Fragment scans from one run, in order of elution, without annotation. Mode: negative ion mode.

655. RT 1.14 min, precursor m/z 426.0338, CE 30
328.057=100
294.070=10
329.060=9
238.080=8
78.957=8
250.080=6
181.058=5
158.924=5
207.037=4
134.045=4

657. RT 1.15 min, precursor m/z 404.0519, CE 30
346.054=100
306.075=91
78.957=84
309.967=53
92.926=53
143.045=46
96.958=40
96.968=39
128.034=34
367.925=32
94.923=29
272.088=27
328.058=25
254.076=19
160.006=17
346.013=15
179.045=15
210.087=15
305.816=15
349.806=13
367.815=12
332.802=12

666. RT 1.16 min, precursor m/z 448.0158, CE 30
328.057=100
294.070=11
238.080=10
329.060=9
250.079=6
181.058=5
448.014=5
207.037=5
78.957=5
253.025=5
167.042=4

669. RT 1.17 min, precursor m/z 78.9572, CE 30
78.957=100
78.917=3

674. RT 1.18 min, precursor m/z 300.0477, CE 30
96.968=100
78.957=53
300.048=20
199.000=17
138.978=6

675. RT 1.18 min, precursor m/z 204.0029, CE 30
146.044=100
166.831=25
168.026=16
128.033=15
102.054=10
147.048=4
123.876=4

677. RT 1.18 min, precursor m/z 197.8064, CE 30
197.806=100
162.837=86
160.840=33

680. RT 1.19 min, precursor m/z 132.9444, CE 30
115.002=100
71.012=49
72.991=10
89.022=8
96.968=6
116.005=5

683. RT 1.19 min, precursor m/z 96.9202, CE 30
78.957=100

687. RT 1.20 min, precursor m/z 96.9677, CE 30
78.957=100
96.968=19

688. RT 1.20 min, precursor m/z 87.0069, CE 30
87.007=100
69.748=6
61.691=2
78.784=2
68.692=2
80.590=2
62.458=2
73.278=2

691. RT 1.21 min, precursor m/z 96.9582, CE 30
78.957=100
96.958=5

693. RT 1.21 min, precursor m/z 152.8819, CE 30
94.923=100
92.926=51
78.957=19

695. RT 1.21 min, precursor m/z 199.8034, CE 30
199.803=100
162.837=61
164.834=56

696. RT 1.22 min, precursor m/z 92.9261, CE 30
92.926=100
69.950=2
68.091=1
77.888=1

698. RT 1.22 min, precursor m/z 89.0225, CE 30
89.023=100
60.991=5
71.012=3
87.007=2
59.012=2

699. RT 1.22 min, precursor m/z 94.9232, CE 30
94.923=100
69.008=4
67.028=3

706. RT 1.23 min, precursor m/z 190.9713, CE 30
133.012=100
115.002=21

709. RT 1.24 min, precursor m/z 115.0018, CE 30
71.012=100
74.023=59
98.023=25
72.044=20
88.038=16
115.002=14
59.012=11
71.048=11
99.924=10

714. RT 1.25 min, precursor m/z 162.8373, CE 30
162.837=100
105.018=2
127.868=1
136.038=1

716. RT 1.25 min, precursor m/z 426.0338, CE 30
328.057=100
329.060=10
294.070=9
238.080=7
78.957=7
158.924=6
134.045=5
250.080=5
306.075=5
207.037=4
181.058=4

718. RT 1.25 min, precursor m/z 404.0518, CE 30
346.054=100
306.075=87
96.958=81
78.957=77
143.044=33
96.968=27
128.034=25
272.088=24
328.058=20
92.926=16
254.077=15
179.044=14
309.966=13
160.005=13
346.013=12
367.925=10
347.057=10
306.892=8
288.065=8
94.923=8
134.046=8
367.814=8

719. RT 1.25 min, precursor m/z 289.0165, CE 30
133.012=100
96.968=33
115.002=16
78.957=6
199.000=4

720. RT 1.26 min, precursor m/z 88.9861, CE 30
60.991=100
88.986=52
59.012=39
71.012=37
87.007=23

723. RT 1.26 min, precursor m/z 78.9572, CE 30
78.957=100
78.917=3

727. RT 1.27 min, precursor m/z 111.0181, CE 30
111.018=100
78.957=12
68.012=3
69.049=2
69.053=2
84.043=1
67.017=1
68.049=1
67.028=1

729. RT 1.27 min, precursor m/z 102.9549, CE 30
74.023=100
57.033=92
59.012=71
72.007=68
74.960=23
102.955=23
73.027=16

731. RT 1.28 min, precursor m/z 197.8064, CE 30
197.806=100
162.837=94
160.840=34

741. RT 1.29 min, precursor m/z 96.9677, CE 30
78.957=100
96.968=20

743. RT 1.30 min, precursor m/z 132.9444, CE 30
115.002=100
71.012=47
72.991=10
89.022=8
116.005=5

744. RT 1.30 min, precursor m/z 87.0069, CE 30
87.007=100
69.285=8
59.012=3
62.120=2

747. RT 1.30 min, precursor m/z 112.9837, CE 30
68.994=100
69.033=18
85.028=17

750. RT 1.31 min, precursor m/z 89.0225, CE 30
89.023=100
60.991=12
87.007=3
71.012=1
59.012=1

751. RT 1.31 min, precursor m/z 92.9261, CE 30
92.926=100
69.950=3
85.025=1

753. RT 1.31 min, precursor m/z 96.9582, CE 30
78.957=100
96.958=11

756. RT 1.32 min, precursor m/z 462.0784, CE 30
328.057=100
238.080=9
294.070=9
329.060=8
133.013=6
250.079=5
181.058=5
207.037=4
253.025=4

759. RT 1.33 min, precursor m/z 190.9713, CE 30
133.012=100
115.002=21

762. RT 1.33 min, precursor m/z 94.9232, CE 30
94.923=100
67.028=13
79.955=1
84.963=1

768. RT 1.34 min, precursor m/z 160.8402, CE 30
160.840=100
59.012=3
73.028=2
131.033=2
85.028=2
125.871=2
71.012=1
157.862=1
89.022=1
87.007=1
143.863=1

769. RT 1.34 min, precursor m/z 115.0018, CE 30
71.012=100
74.023=37
115.002=18
72.043=13
88.038=11
98.023=10
71.048=5
99.924=4

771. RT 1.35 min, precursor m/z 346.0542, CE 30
78.957=100
346.054=55
96.968=33
133.012=12
134.045=9
150.978=5
211.000=5

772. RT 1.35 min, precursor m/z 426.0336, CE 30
328.057=100
78.957=12
158.924=10
294.070=9
134.045=8
329.060=8
238.079=8
306.075=6
181.058=5
250.079=5
207.037=4
253.025=4

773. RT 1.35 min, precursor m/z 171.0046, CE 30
78.957=100
126.879=26
171.005=23
96.968=14
127.074=9

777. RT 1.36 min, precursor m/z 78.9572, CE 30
78.957=100
68.430=1
63.961=1

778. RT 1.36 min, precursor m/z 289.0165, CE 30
133.012=100
115.002=14
96.968=8

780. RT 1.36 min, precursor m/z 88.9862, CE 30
60.991=100
88.986=53
71.012=28
59.012=14
87.007=7

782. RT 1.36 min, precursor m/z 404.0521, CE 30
96.958=100
346.054=45
306.075=37
78.957=34
128.034=16
143.044=15
272.087=9
160.006=7
254.078=7
179.044=6
328.057=6
306.890=6
346.014=5

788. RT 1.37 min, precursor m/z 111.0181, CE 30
111.018=100
78.957=2
68.049=2
77.979=1
67.028=1

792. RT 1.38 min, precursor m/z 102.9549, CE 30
74.023=100
57.033=95
59.012=88
72.007=43
74.960=18
71.026=14
85.028=11
102.955=9

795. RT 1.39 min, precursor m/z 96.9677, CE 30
78.957=100
96.968=19

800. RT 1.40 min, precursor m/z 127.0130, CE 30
127.013=100
82.028=29
84.044=14

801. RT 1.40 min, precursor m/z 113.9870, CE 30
68.994=100
69.997=75
71.012=45
113.987=10

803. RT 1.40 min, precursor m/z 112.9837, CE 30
68.994=100
112.984=6

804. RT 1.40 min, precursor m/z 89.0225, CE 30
89.023=100
60.991=5
71.012=3
87.007=2

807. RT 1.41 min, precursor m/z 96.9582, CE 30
78.957=100
96.958=20

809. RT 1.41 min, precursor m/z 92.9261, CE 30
92.926=100
69.090=2
69.093=1
66.033=1

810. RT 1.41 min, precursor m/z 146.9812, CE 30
89.023=100
61.987=6
90.026=5

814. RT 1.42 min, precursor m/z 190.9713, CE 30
133.012=100
115.002=20
111.007=5
102.947=5
78.957=4

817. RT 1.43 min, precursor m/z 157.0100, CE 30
89.023=100
96.968=17
125.871=5

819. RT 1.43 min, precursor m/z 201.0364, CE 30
89.023=100
164.834=26
166.832=8
201.037=5
110.968=5

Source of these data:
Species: Homo sapiens
Material: colorectal cancer cells
Genotype: wild type (negative control shRNA)
Time: 72 h pyruvate deprivation
Treatment: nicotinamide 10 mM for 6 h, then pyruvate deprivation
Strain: RKO
Method: negative mode, HSS T3 reversed phase
Project: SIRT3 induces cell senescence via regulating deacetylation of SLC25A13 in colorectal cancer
